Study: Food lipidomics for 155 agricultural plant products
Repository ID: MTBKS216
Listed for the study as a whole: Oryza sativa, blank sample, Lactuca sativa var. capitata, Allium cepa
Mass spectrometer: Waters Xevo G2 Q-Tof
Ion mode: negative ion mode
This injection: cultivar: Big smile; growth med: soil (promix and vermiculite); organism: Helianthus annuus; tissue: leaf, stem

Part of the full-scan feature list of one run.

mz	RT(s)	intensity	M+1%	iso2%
101.9358	437	1.9e2	-	-
870.6272	437	3.4e2	-	-
533.5258	437	2.7e2	-	-
144.8789	437	2.2e2	-	-
937.5358	438	6.3e2	-	-
939.5538	438	3.0e2	-	-
951.5146	438	2.4e2	-	-
952.5255	438	2.3e2	-	-
517.4532	438	2.7e2	-	-
941.7354	438	1.8e2	-	-
144.8834	438	3.7e2	-	-
691.4265	439	6.6e2	-	-
187.9388	439	3.0e2	-	-
938.5456	439	2.8e2	-	-
674.4732	439	2.1e2	-	-
1423.9650	439	3.5e2	-	-
573.5226	439	3.2e2	-	-
195.8074	439	2.1e2	-	-
1469.9532	439	1.6e2	-	-
871.6293	439	3.2e2	-	-
197.8091	439	2.8e2	-	-
793.4220	439	2.6e2	-	-
180.8423	440	5.3e2	-	-
587.5409	440	2.9e2	-	-
692.4446	440	2.8e2	-	-
1424.9776	440	1.7e2	-	-
167.8763	440	2.6e2	-	-
697.4812	440	6.8e2	-	-
1444.9398	440	3.7e2	-	-
1450.9848	440	3.0e2	-	-
142.8802	440	2.9e2	-	-
868.6148	440	2.4e2	-	-
1448.9683	441	6.1e2	-	-
670.4563	441	3.1e2	-	-
1088.8475	441	4.1e2	-	-
870.6225	441	3.6e2	-	-
195.8124	441	2.0e2	-	-
199.8056	441	2.3e2	-	-
508.5202	441	6.5e2	-	-
144.8789	441	1.8e2	-	-
136.0532	441	1.8e2	-	-
769.4433	441	1.7e2	-	-
1423.9744	442	2.6e2	-	-
124.0509	442	2.3e2	-	-
320.7206	442	2.2e2	-	-
670.4512	442	4.2e2	-	-
144.8814	442	1.9e2	-	-
123.0570	442	3.0e2	-	-
1397.9367	442	2.8e2	-	-
937.5282	443	3.8e2	-	-
1424.9558	443	3.1e2	-	-
698.4867	443	3.0e2	-	-
938.5493	443	2.6e2	-	-
758.4554	443	2.5e2	-	-
545.4997	443	3.5e2	-	-
322.7143	443	2.6e2	-	-
1449.9672	443	3.7e2	-	-
1421.9253	443	2.3e2	-	-
142.8850	443	1.9e2	-	-
124.0542	443	1.7e2	-	-
673.4738	444	3.7e2	-	-
106.0431	444	3.7e2	-	-
930.7470	444	2.4e2	-	-
573.5306	444	1.7e2	-	-
699.4935	444	2.2e2	-	-
187.9404	444	2.3e2	-	-
939.5418	444	1.8e2	-	-
485.2898	444	1.6e2	-	-
1443.9313	444	3.5e2	-	-
197.8061	444	2.9e2	-	-
842.5843	444	2.3e2	-	-
741.6522	444	2.0e2	-	-
1113.8450	444	1.7e2	-	-
868.6101	445	2.5e2	-	-
1421.9478	445	2.5e2	-	-
159.9762	445	1.9e2	-	-
546.4985	445	2.3e2	-	-
697.4750	445	4.9e2	-	-
951.5092	445	2.0e2	-	-
157.9281	445	1.9e2	-	-
871.6252	445	2.9e2	45	-
941.7416	446	2.0e2	89	-
669.5926	446	1.9e2	-	-
195.8130	446	2.5e2	-	-
793.4409	446	2.2e2	-	-
929.7447	446	1.9e2	-	-
149.0403	446	1.6e2	-	-
795.4334	446	3.1e2	-	-
673.4846	446	2.8e2	-	-
1449.9986	446	2.5e2	-	-
1445.9407	447	4.1e2	-	-
1448.9707	447	2.7e2	-	-
1424.9606	447	2.6e2	-	-
1419.9317	447	1.6e2	-	-
197.8099	447	3.2e2	-	-
144.8839	447	1.6e2	-	-
322.7165	447	2.7e2	-	-
954.5272	447	1.7e2	-	-
937.5377	448	4.2e2	-	-
952.5145	448	2.9e2	-	-
127.0488	448	2.6e2	-	-
842.6022	448	2.5e2	-	-
938.5220	448	4.0e2	70	-
199.8007	448	1.6e2	-	-
1422.9386	448	5.2e2	-	-
1397.9410	448	3.2e2	-	-
795.3704	448	3.1e2	-	-
1448.9541	449	4.2e2	-	-
545.4829	449	3.6e2	-	-
106.0414	449	1.9e2	-	-
1445.9363	449	6.2e2	-	-
694.4600	449	5.4e2	-	-
670.4586	449	5.1e2	-	-
545.4925	449	4.0e2	-	-
1421.9377	449	2.6e2	-	-
870.6267	449	5.5e2	-	-
871.6195	449	2.7e2	-	-
1449.9965	449	2.1e2	-	-
691.4380	450	3.3e2	-	-
1423.9773	450	3.6e2	-	-
933.7504	450	3.2e2	-	-
799.4549	450	1.9e2	-	-
136.0496	450	2.2e2	-	-
699.4897	450	2.6e2	-	-
1449.9716	450	2.6e2	-	-
124.0529	450	2.0e2	-	-
769.4296	450	1.7e2	-	-
322.7118	450	1.6e2	-	-
144.8799	451	3.0e2	-	-
793.4437	451	1.6e2	-	-
123.0572	451	3.4e2	-	-
951.5086	451	2.3e2	-	-
102.9317	451	1.8e2	-	-
180.8390	451	7.2e2	-	-
602.5627	451	6.4e2	-	-
127.0540	451	1.6e2	-	-
791.4241	452	2.8e2	-	-
1397.9727	452	2.2e2	-	-
758.4661	452	2.0e2	-	-
870.6224	452	3.9e2	-	-
935.7288	452	2.7e2	-	-
134.8947	452	1.6e2	-	-
938.5395	452	3.4e2	-	-
320.7154	452	2.9e2	-	-
692.4408	452	2.7e2	-	-
1449.9447	452	3.5e2	-	-
694.4497	453	6.1e2	-	-
545.5029	453	2.3e2	-	-
324.7124	453	1.7e2	-	-
939.5339	453	2.4e2	-	-
673.4656	453	4.1e2	-	-
1139.8663	453	2.5e2	-	-
1445.9590	453	3.8e2	-	-
1444.9315	454	2.6e2	-	-
802.5482	454	1.9e2	-	-
1441.9160	454	2.4e2	-	-
134.0323	454	1.8e2	-	-
824.5509	454	1.6e2	-	-
602.5525	454	4.2e2	-	-
1450.9724	454	2.5e2	-	-
937.5177	454	4.2e2	66	-
721.4691	454	2.9e2	-	-
546.4990	454	2.8e2	-	-
734.4675	454	1.9e2	-	-
1423.9613	455	4.8e2	-	-
697.4842	455	6.7e2	-	-
1447.9546	455	5.9e2	107	-
136.0458	455	4.4e2	-	-
868.6014	455	2.5e2	-	-
320.7150	455	2.4e2	-	-
691.4406	455	4.2e2	-	-
1091.8564	455	4.1e2	-	-
692.4316	455	2.8e2	-	-
101.9338	455	2.3e2	-	-
951.5151	455	2.1e2	-	-
1422.9543	455	1.8e2	-	-
758.4616	455	1.7e2	-	-
536.4373	456	3.1e2	-	-
124.0492	456	2.7e2	-	-
699.4916	456	3.6e2	-	-
1443.9503	456	3.6e2	-	-
871.6252	456	2.8e2	-	-
547.5542	456	2.8e2	-	-
739.4494	456	2.6e2	-	-
195.8079	456	3.3e2	-	-
1446.9452	456	3.1e2	-	-
521.5231	456	3.1e2	-	-
956.7676	456	2.0e2	-	-
870.6230	457	4.1e2	-	-
148.0499	457	2.9e2	-	-
322.7174	457	2.0e2	-	-
937.5364	457	5.4e2	-	-
1449.9589	457	3.0e2	-	-
1421.9273	457	2.0e2	-	-
546.4978	457	3.2e2	-	-
601.5527	457	1.9e2	-	-
670.4556	457	3.6e2	-	-
698.4838	457	3.5e2	-	-
187.9410	457	2.2e2	-	-
1424.9495	458	2.8e2	-	-
